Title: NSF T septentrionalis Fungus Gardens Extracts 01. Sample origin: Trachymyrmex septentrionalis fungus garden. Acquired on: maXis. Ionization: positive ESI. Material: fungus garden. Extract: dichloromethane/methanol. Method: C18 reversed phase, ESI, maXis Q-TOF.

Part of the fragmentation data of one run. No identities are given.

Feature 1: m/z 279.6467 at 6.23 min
[(166.0615 8) (181.0213 14) (183.0908 11) (184.0703 21) (191.0895 9) (210.9725 8) (221.2198 10) (225.1149 8) (237.0723 8) (237.1394 9) (240.0979 100) (241.1021 10) (241.1635 11) (243.1298 10) (245.0518 11) (258.0481 22) (259.2139 9) (268.1385 9)]

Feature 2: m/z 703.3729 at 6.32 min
[(345.1077 18) (513.3273 21) (538.0557 18) (549.3372 15) (558.1138 21) (563.4958 20) (641.3889 40) (642.4071 16) (642.4424 15) (645.3555 19) (646.3671 14) (657.3641 38) (658.3715 15) (658.4058 32) (675.3738 71) (676.3753 31) (677.3712 21) (703.3691 100)]

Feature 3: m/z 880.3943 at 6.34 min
[(243.1694 5) (378.2392 5) (391.2125 3) (403.2503 4) (439.2707 3) (546.9554 3) (553.2038 3) (575.5070 5) (606.7851 4) (760.3511 6) (760.3945 6) (761.3743 4) (820.3715 30) (821.3627 10) (821.4342 3) (822.3864 4) (832.4777 3) (880.3909 100)]

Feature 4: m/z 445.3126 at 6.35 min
[(175.1069 6) (189.1246 11) (192.1816 6) (203.1793 6) (211.1265 5) (217.1970 5) (272.1713 6) (287.1928 6) (295.1781 6) (335.2140 6) (343.2164 7) (359.2239 5) (360.2186 6) (371.1762 7) (381.1923 5) (382.9968 6) (420.2679 5) (445.3136 100)]

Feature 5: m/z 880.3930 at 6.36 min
[(318.2188 8) (319.2277 3) (357.1195 4) (450.1672 3) (523.1048 4) (556.6564 4) (575.4785 4) (603.5530 3) (738.9006 3) (760.3466 9) (761.3436 7) (761.3920 4) (820.3640 26) (821.3765 10) (822.3643 5) (822.4117 3) (877.4634 5) (880.3924 100)]

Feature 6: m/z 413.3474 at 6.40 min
[(173.1316 6) (175.1177 6) (199.1451 7) (214.1647 6) (240.1818 7) (252.0234 8) (269.0049 6) (269.1937 7) (285.2126 7) (293.0726 9) (310.3076 9) (350.3148 8) (354.3035 40) (355.2952 9) (365.2646 7) (379.1365 6) (396.3241 15) (413.3509 100)]

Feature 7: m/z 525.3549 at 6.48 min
[(199.0848 7) (199.1459 7) (215.1020 6) (244.1409 7) (331.1604 9) (338.1878 7) (350.1616 8) (359.1816 7) (363.2126 7) (449.3322 13) (453.2958 8) (481.3550 10) (493.3280 20) (494.3234 17) (508.3412 8) (512.3470 11) (522.3484 10) (525.3546 100)]

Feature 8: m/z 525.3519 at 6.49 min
[(189.0924 17) (194.0992 21) (212.1461 16) (232.0923 17) (247.0943 15) (247.1681 22) (299.2368 16) (307.2073 15) (311.1980 14) (341.1000 14) (397.2697 20) (423.0435 15) (437.3040 18) (493.3233 54) (496.3111 15) (511.3358 22) (523.2853 16) (525.3513 100)]

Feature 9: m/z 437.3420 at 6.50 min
[(173.1298 33) (175.1445 23) (189.1626 66) (191.1774 29) (201.1593 48) (203.1776 82) (215.1786 54) (229.1886 34) (235.1682 23) (241.1941 39) (249.1638 24) (253.1926 100) (255.2117 24) (287.2009 35) (295.2437 28) (299.2000 32) (391.3374 49) (437.3437 57)]

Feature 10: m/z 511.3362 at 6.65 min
[(201.1690 16) (209.1978 12) (265.1735 18) (267.1566 78) (268.1617 37) (285.1703 14) (327.2941 12) (329.2025 14) (351.2777 13) (437.2604 14) (468.2197 14) (471.3483 23) (472.3556 15) (492.3232 12) (493.3282 100) (494.3315 36) (509.3224 37) (511.3384 47)]

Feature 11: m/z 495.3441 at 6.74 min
[(181.0839 6) (193.2055 9) (196.1271 7) (205.1559 17) (219.1464 8) (271.1770 8) (275.2000 6) (277.1254 10) (296.0780 6) (379.1169 6) (380.2780 6) (433.9377 6) (435.2621 6) (451.3470 30) (452.3604 13) (465.3141 7) (493.3286 14) (495.3477 100)]

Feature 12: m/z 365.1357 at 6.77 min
[(207.0309 6) (211.1427 7) (229.1513 7) (242.2509 3) (243.0999 5) (258.2265 10) (262.0737 9) (271.1654 12) (273.2210 7) (365.1356 100)]
